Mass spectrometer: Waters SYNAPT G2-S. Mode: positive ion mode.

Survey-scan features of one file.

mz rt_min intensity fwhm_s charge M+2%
389.8117 0.43 3.6e2 20 - -
392.8149 0.57 6.2e2 12 - -
164.9207 0.71 1.2e3 24 - -
142.9478 0.85 1.3e3 13 - -
141.0410 0.91 1.8e3 12 - -
211.0691 0.91 1.2e3 20 - -
267.1327 0.91 1.1e3 32 - -
127.0386 0.91 5.1e2 28 - -
556.1344 0.99 2.4e3 20 - -
135.0029 0.99 1.9e3 20 - -
432.0093 0.99 1.7e3 24 - -
131.9303 0.99 1.6e3 15 - -
146.0273 0.99 1.5e3 20 - -
132.9874 0.99 1.2e3 20 - -
133.9291 0.99 8.2e2 15 - -
323.0672 0.99 6.3e2 20 - -
352.0575 0.99 4.2e2 33 - -
175.9183 0.99 2.7e2 33 - -
130.9667 1.05 3.1e3 17 - -
205.9871 1.05 2.9e3 25 - -
173.0120 1.05 2.8e3 17 - -
112.9561 1.05 2.8e3 33 - -
110.9756 1.05 2.7e3 28 - -
219.0179 1.05 2.6e3 17 - -
393.9809 1.05 2.5e3 12 - -
136.9312 1.05 2.5e3 56 - -
136.0143 1.05 2.4e3 20 - -
278.5717 1.05 1.8e3 20 - -
335.9760 1.05 1.6e3 17 - -
223.9375 1.05 1.6e3 17 - -
110.0348 1.05 1.5e3 20 - -
145.9660 1.05 1.5e3 33 - -
233.9823 1.05 1.4e3 17 - -
100.9911 1.05 1.4e3 17 - -
201.0074 1.05 1.4e3 12 - -
263.9561 1.05 1.3e3 17 - -
270.0574 1.05 1.3e3 17 - -
154.9673 1.05 1.1e3 20 - -
193.9301 1.05 1.1e3 37 - -
215.9714 1.05 1.1e3 45 - -
153.9113 1.05 1.0e3 24 - -
209.0038 1.05 1.0e3 24 - -
199.9607 1.05 1.0e3 20 - -
155.9508 1.05 9.0e2 20 - -
688.0533 1.05 8.4e2 20 - -
247.0551 1.05 8.3e2 20 - -
157.9659 1.05 8.3e2 32 - -
131.9507 1.05 7.9e2 32 - -
245.9821 1.05 7.2e2 20 - -
299.9316 1.05 6.5e2 20 - -
168.9802 1.05 6.4e2 12 - -
140.9868 1.05 5.9e2 25 - -
317.5413 1.05 5.7e2 15 - -
217.9872 1.05 5.4e2 32 - -
219.9662 1.05 5.3e2 20 - -
233.0253 1.05 5.3e2 24 - -
339.0552 1.05 4.3e2 17 - -
197.9616 1.05 4.0e2 56 - -
136.0241 1.05 4.0e2 15 - -
155.9740 1.05 3.6e2 35 - -
347.9763 1.05 3.3e2 20 - -
227.9339 1.05 2.8e2 35 - -
381.0876 1.10 3.1e3 15 - -
119.0493 1.10 2.8e3 15 - -
245.0588 1.10 2.6e3 15 - -
123.0442 1.10 2.5e3 20 - -
165.0545 1.10 2.5e3 15 - -
238.0513 1.10 2.4e3 15 - -
147.0438 1.10 2.0e3 20 - -
421.0821 1.10 2.0e3 15 - -
276.5647 1.10 2.0e3 24 - -
334.0416 1.10 1.9e3 24 - -
173.9611 1.10 1.9e3 25 - -
211.0204 1.10 1.8e3 15 - -
224.0537 1.10 1.6e3 15 - -
209.0061 1.10 1.6e3 37 - -
335.0414 1.10 1.5e3 17 - -
466.1033 1.10 1.5e3 20 - -
467.0885 1.10 1.4e3 15 - -
261.5350 1.10 1.4e3 20 - -
182.0807 1.10 1.4e3 12 - -
298.0770 1.10 1.3e3 20 - -
290.1343 1.10 1.3e3 17 - -
174.9909 1.10 1.2e3 15 - -
669.0781 1.10 1.2e3 15 - -
161.0926 1.10 1.1e3 28 - -
233.0590 1.10 1.1e3 28 - -
270.5641 1.10 9.9e2 17 - -
425.9926 1.10 9.7e2 15 - -
101.9763 1.10 8.9e2 33 - -
170.0270 1.10 7.7e2 24 - -
140.0166 1.10 7.7e2 12 - -
382.0182 1.10 7.3e2 20 - -
162.0219 1.10 7.0e2 20 - -
142.0499 1.10 6.9e2 28 - -
317.0113 1.10 6.7e2 20 - -
375.0547 1.10 6.5e2 20 - -
102.0547 1.10 6.1e2 28 - -
256.0931 1.10 4.9e2 20 - -
331.0002 1.10 4.7e2 12 - -
330.5171 1.10 4.3e2 20 - -
185.8912 1.10 4.1e2 43 - -
298.9782 1.10 3.7e2 25 - -
183.9218 1.10 2.5e2 48 - -
204.0436 1.18 1.8e3 13 - -
123.0554 1.18 1.5e3 17 - -
242.9825 1.18 8.7e2 35 - -
113.0347 1.18 6.4e2 15 - -
194.9374 1.18 5.2e2 32 - -
338.0376 1.18 3.0e2 28 - -
231.0823 1.24 8.9e2 20 - -
220.1135 1.24 5.4e2 28 - -
247.0108 1.24 4.9e2 28 - -
354.0794 1.24 4.5e2 32 - -
139.9559 1.24 4.3e2 52 - -
273.9402 1.24 3.6e2 17 - -
192.9373 1.24 3.3e2 49 - -
167.9740 1.24 3.2e2 37 - -
267.9331 1.32 3.0e3 20 - -
327.5957 1.32 2.7e3 16 - -
138.9704 1.32 1.7e3 21 - -
242.1000 1.32 1.6e3 28 - -
184.9792 1.32 1.5e3 16 - -
162.9981 1.32 1.4e3 16 - -
246.9598 1.32 1.0e3 13 - -
261.0274 1.32 9.9e2 13 - -
171.9459 1.32 6.5e2 23 - -
223.9405 1.32 6.3e2 23 - -
141.9712 1.32 6.3e2 16 - -
143.9508 1.32 5.9e2 28 - -
213.9547 1.32 5.7e2 16 - -
127.9557 1.32 5.4e2 32 - -
199.9406 1.32 5.1e2 28 - -
304.8911 1.32 4.6e2 23 - -
114.9710 1.38 8.3e2 35 - -
203.9730 1.38 6.1e2 16 - -
149.0217 1.38 5.6e2 61 - -
124.9917 1.38 4.7e2 32 - -
124.9566 1.38 4.3e2 20 - -
169.9065 1.38 4.1e2 49 - -
217.0009 1.38 3.8e2 21 - -
250.9540 1.38 3.3e2 41 - -
137.9639 1.38 3.1e2 56 - -
166.9583 1.38 3.0e2 28 - -
169.9676 1.38 2.3e2 20 - -
125.9734 1.38 2.0e2 40 - -
149.9063 1.46 5.7e2 56 - -
113.9402 1.46 4.6e2 40 - -
143.0014 1.46 3.3e2 23 - -
179.9914 1.46 3.0e2 48 - -
168.9179 1.46 2.7e2 28 - -
197.9284 1.46 2.2e2 20 - -
130.0079 1.46 1.8e2 20 - -
291.0695 1.52 2.7e3 16 - -
209.9281 1.52 1.7e3 36 - -
153.0648 1.52 6.9e2 16 - -
197.9012 1.52 5.2e2 36 - -
247.8808 1.52 3.5e2 25 - -
428.0724 1.52 3.2e2 16 - -
242.8921 1.52 2.5e2 25 - -
327.8818 1.52 2.4e2 20 - -
243.1334 1.57 1.8e3 15 - -
181.9327 1.57 1.3e3 43 - -
159.0673 1.57 9.3e2 15 - -
209.9411 1.57 8.0e2 25 - -
270.9068 1.57 6.8e2 28 - -
269.9145 1.57 6.0e2 32 - -
213.9235 1.57 5.6e2 45 - -
150.9143 1.57 5.2e2 65 - -
134.9424 1.57 4.9e2 25 - -
195.9311 1.57 4.0e2 52 - -
287.9167 1.57 3.9e2 33 - -
140.9942 1.57 3.2e2 33 - -
218.8670 1.57 3.0e2 25 - -
189.9347 1.57 2.1e2 25 - -
177.0647 1.57 1.7e2 33 - -
192.9485 1.65 1.8e3 45 - -
250.8997 1.65 1.7e3 33 - -
371.6039 1.65 1.2e3 25 - -
119.0355 1.65 9.0e2 12 - -
162.0560 1.65 6.2e2 12 - -
137.0597 1.65 5.3e2 16 - -
222.9589 1.65 4.6e2 36 - -
185.9268 1.65 3.5e2 20 - -
307.8609 1.65 3.4e2 23 - -
246.8957 1.65 3.2e2 36 - -
156.9616 1.65 3.2e2 25 - -
101.9402 1.65 3.0e2 33 - -
194.9383 1.65 2.7e2 20 - -
211.9417 1.65 1.9e2 23 - -
179.9169 1.71 7.9e2 36 - -
266.9150 1.71 4.2e2 28 - -
255.8781 1.71 4.1e2 23 - -
133.9114 1.71 3.2e2 28 - -
213.8889 1.71 3.1e2 56 - -
143.9816 1.71 2.5e2 23 - -
151.9224 1.79 2.3e3 48 - -
194.1177 1.79 1.7e3 23 - -
247.8927 1.79 5.6e2 12 - -
241.8845 1.79 3.4e2 40 - -
159.9571 1.79 3.2e2 45 - -
156.0424 1.79 3.1e2 53 - -
101.9647 1.79 3.0e2 53 - -
308.0919 1.85 7.8e2 28 - -
257.0768 1.85 7.3e2 25 - -
178.1229 1.85 5.6e2 20 - -
188.9379 1.85 4.6e2 52 - -
381.0784 1.93 5.7e2 100 - -
173.9298 1.93 4.1e2 28 - -
138.9875 1.93 3.6e2 16 - -
130.0653 1.98 3.0e3 25 - -
115.0546 1.98 3.0e3 25 - -
243.0429 1.98 1.1e3 15 - -
201.0736 1.98 9.1e2 20 - -
187.0941 2.04 1.0e3 17 - -
301.0742 2.04 4.8e2 32 - -
157.0837 2.12 2.6e3 25 - -
199.0945 2.12 3.8e2 24 - -
359.1307 2.18 2.4e3 17 - -
213.1098 2.18 2.1e3 37 - -
258.0184 2.18 1.9e3 32 - -
116.9742 2.18 3.7e2 45 - -
291.8612 2.26 4.2e2 69 - -
133.0862 2.32 2.1e3 32 - -
782.2816 2.32 1.4e3 20 2 -
771.2860 2.32 6.8e2 29 - -
211.0934 2.40 1.5e3 17 - -
177.1125 2.46 1.7e3 33 - -
414.2680 2.46 5.6e2 105 - -
241.1043 2.52 2.7e3 20 - -
171.0995 2.52 1.2e3 32 - -
664.3282 2.52 3.5e2 28 - -
341.1209 2.66 8.6e2 17 - -
166.9589 2.66 4.5e2 89 - -
261.1294 2.66 3.1e2 52 - -
585.2100 2.74 4.3e2 36 - -
357.8433 2.74 2.5e2 33 - -
217.8590 2.74 2.3e2 28 - -
271.1151 2.80 1.6e3 25 - -
301.0740 2.80 6.3e2 25 - -
286.9203 2.88 1.0e3 70 - -
191.9318 2.88 6.2e2 28 - -
296.9047 2.88 2.4e2 36 - -
303.1769 2.94 1.6e3 15 - -
667.3332 2.94 1.3e3 25 - -
820.8753 2.94 6.0e2 28 - -
782.2758 2.94 4.6e2 61 - -
109.9698 2.94 3.3e2 61 - -
250.9548 2.94 3.3e2 92 - -
135.9919 2.99 4.7e2 73 - -
101.9647 2.99 4.2e2 76 - -
133.0644 2.99 2.7e2 28 - -
290.9898 2.99 2.6e2 28 - -
149.9551 2.99 2.3e2 36 - -
317.1571 3.07 5.0e2 16 - -
849.3363 3.07 3.4e2 40 - -
210.9317 3.07 2.5e2 56 - -
209.1150 3.07 2.3e2 36 - -
421.2394 3.13 1.3e3 16 - -
116.9738 3.13 4.8e2 53 - -
130.0491 3.13 4.6e2 48 - -
192.9320 3.13 4.5e2 69 - -
291.8567 3.13 4.1e2 53 - -
179.9904 3.13 4.0e2 56 - -
219.9307 3.13 3.0e2 23 - -
223.0939 3.21 1.6e3 20 - -
815.0096 3.21 9.9e2 32 - -
161.0967 3.21 7.8e2 25 - -
102.0132 3.21 7.5e2 153 - -
657.1480 3.21 3.1e2 16 - -
140.9903 3.21 2.9e2 28 - -
165.9923 3.21 1.8e2 53 - -
287.9157 3.21 1.8e2 36 - -
347.2034 3.27 1.5e3 16 - -
849.8368 3.27 3.3e2 48 - -
182.9614 3.27 2.8e2 101 - -
267.1202 3.35 4.3e2 33 - -
279.8649 3.35 3.5e2 64 - -
174.1299 3.35 3.3e2 32 - -
270.8878 3.35 2.8e2 36 - -
156.0425 3.40 5.5e2 56 - -
361.1827 3.40 3.7e2 20 - -
138.9924 3.40 3.7e2 36 - -
227.1254 3.40 3.3e2 32 - -
381.0758 3.40 2.9e2 33 - -
168.9182 3.40 2.5e2 33 - -
248.9029 3.40 2.2e2 56 - -
110.9614 3.40 1.9e2 36 - -
465.2641 3.46 7.3e2 20 - -
137.9645 3.46 5.7e2 28 - -
187.1265 3.46 5.1e2 144 - -
821.3579 3.46 4.2e2 20 - -
143.9810 3.46 3.5e2 97 - -
153.9112 3.46 2.3e2 25 - -
689.5709 3.46 1.8e2 36 - -
118.0658 3.54 1.1e3 23 - -
286.9228 3.54 9.4e2 40 - -
217.8593 3.54 2.5e2 53 - -
207.1000 3.54 2.4e2 28 - -
726.3720 3.54 2.4e2 32 - -
647.8350 3.54 2.1e2 33 - -
229.1412 3.60 2.7e3 25 - -
242.8906 3.60 6.9e2 48 - -
114.9650 3.60 5.6e2 140 - -
134.9424 3.60 2.8e2 80 - -
105.9629 3.60 2.7e2 33 - -
243.1198 3.68 1.1e3 16 - -
391.2283 3.68 1.0e3 28 - -
140.9932 3.68 5.4e2 79 - -
414.2759 3.68 4.8e2 41 - -
230.8901 3.68 3.4e2 96 - -
288.8617 3.68 3.4e2 64 - -
115.9794 3.68 3.2e2 60 - -
357.8411 3.68 2.9e2 68 - -
381.0793 3.73 4.7e2 20 - -
288.9183 3.73 3.6e2 40 - -
258.8856 3.73 3.0e2 25 - -
367.8244 3.73 2.1e2 20 - -
246.8601 3.73 1.6e2 48 - -
196.8858 3.81 4.2e2 185 - -
509.2892 3.81 3.9e2 15 - -
405.2083 3.81 3.2e2 28 - -
125.9652 3.81 3.1e2 71 - -
177.9570 3.81 1.9e2 20 - -
172.8622 3.81 1.8e2 53 - -
139.9631 3.81 1.4e2 20 - -
197.9024 3.87 1.9e2 41 - -
270.8983 3.87 1.8e2 44 - -
226.9519 3.87 1.7e2 20 - -
152.9225 3.93 2.4e2 48 - -
484.1145 3.93 2.0e2 36 - -
206.9458 3.93 1.9e2 60 - -
435.2541 4.01 1.1e3 25 - -
201.8869 4.01 4.6e2 40 - -
196.9094 4.01 4.6e2 56 - -
192.9302 4.01 4.4e2 76 - -
210.9390 4.01 2.8e2 36 - -
201.0741 4.01 1.8e2 43 - -
512.5750 4.07 1.3e3 23 3 -
209.9407 4.07 7.7e2 76 - -
195.9316 4.07 3.1e2 96 - -
234.9429 4.07 1.9e2 25 - -
365.1021 4.14 5.1e2 56 - -
214.9178 4.14 4.7e2 109 - -
270.9050 4.14 3.9e2 28 - -
100.5104 4.14 3.3e2 105 - -
126.9590 4.14 3.3e2 36 - -
133.9114 4.14 3.1e2 132 - -
156.9645 4.14 2.7e2 61 - -
193.9390 4.14 2.1e2 36 - -
296.9027 4.14 2.0e2 41 - -
156.8903 4.20 1.3e3 197 - -
117.9349 4.20 1.2e3 186 - -
270.8888 4.20 3.0e2 32 - -
119.0876 4.20 2.8e2 107 - -
165.9230 4.20 2.4e2 56 - -
273.8554 4.20 2.2e2 28 - -
208.9436 4.28 2.7e3 124 - -
237.9357 4.28 4.9e2 43 - -
192.9373 4.28 2.3e2 71 - -
245.8781 4.28 2.2e2 20 - -
245.8943 4.34 2.4e3 225 - -
172.9769 4.34 7.8e2 229 - -
138.9638 4.34 5.5e2 96 - -
291.8608 4.34 5.5e2 92 - -
116.9710 4.34 4.9e2 68 - -
185.8854 4.34 4.0e2 76 - -
263.9006 4.34 2.8e2 48 - -
402.8058 4.34 1.8e2 53 - -
286.0512 4.40 2.5e3 20 - -
157.0860 4.40 2.2e3 16 - -
135.9925 4.40 7.0e2 72 - -
361.2185 4.40 4.9e2 28 - -
110.0088 4.40 2.8e2 104 - -
149.0233 4.40 2.2e2 60 - -
413.2650 4.48 2.4e3 157 1 -
141.9712 4.48 1.7e3 32 - -
257.1343 4.48 1.3e3 25 - -
118.0654 4.48 9.6e2 20 - -
213.0430 4.48 5.1e2 25 - -
195.1210 4.48 3.7e2 28 - -
193.1311 4.48 3.4e2 160 - -
138.9843 4.48 3.2e2 69 - -
301.0748 4.53 6.0e2 101 - -
101.9401 4.53 5.4e2 129 - -
102.9546 4.53 5.2e2 107 - -
185.1158 4.53 5.2e2 56 - -
174.1288 4.53 3.6e2 64 - -
207.9843 4.53 2.3e2 112 - -
385.8377 4.53 2.1e2 40 - -
134.9426 4.53 1.9e2 76 - -
479.2812 4.61 6.1e2 25 - -
159.9567 4.61 4.5e2 68 - -
182.0583 4.61 3.8e2 96 - -
127.9684 4.61 2.4e2 28 - -
288.8643 4.61 2.1e2 25 - -
213.9227 4.67 5.9e2 99 - -
116.9749 4.67 4.6e2 160 - -
140.9971 4.67 2.2e2 20 - -
161.0951 4.67 2.0e2 53 - -
